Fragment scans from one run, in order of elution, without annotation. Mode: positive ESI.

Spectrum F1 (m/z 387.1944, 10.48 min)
**above 25% of base peak** 385.2584, 387.1960
**5-25%** 162.9954, 171.0633, 236.1362, 341.1894, 368.3924, 385.1523
**below 5%** 115.9630, 170.0350, 191.0066, 295.1844, 313.2034, 338.3558, 339.3479, 340.3467, 385.2154

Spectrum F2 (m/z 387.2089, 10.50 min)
**above 25% of base peak** 90.9740, 133.1016, 313.1674, 341.1943, 342.1906, 384.8046, 385.1866, 385.2536, 385.3087
**5-25%** 82.9405, 109.0646, 170.9477, 191.0141, 193.1398, 229.0248, 283.1551, 311.2236, 339.3470

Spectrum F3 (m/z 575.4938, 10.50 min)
**above 25% of base peak** 573.3576
**5-25%** 227.9221, 287.0319, 301.0584, 306.9997, 309.2761, 396.9955, 437.1951, 462.4611, 485.2460, 486.1787, 527.3558, 529.2938, 530.3670, 536.9496, 541.3465, 550.3741, 572.4143

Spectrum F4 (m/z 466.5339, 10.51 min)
**above 25% of base peak** 466.5349
**5-25%** 149.0466, 239.1571, 240.0523, 242.2840, 265.0641, 347.2254, 405.3004, 421.3587, 463.2962
**below 5%** 115.9637, 322.9576, 325.7757, 450.3636, 464.3483

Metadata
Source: Homo sapiens
Acquired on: maXis impact HD
Preparation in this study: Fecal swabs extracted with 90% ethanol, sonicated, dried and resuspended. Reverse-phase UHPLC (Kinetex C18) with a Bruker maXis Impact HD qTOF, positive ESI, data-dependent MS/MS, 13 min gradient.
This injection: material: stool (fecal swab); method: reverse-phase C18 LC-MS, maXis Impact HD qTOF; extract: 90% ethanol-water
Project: American Gut Phase 1 - Metabolomics
Tags: human, stool, fecal, metabolome
MassIVE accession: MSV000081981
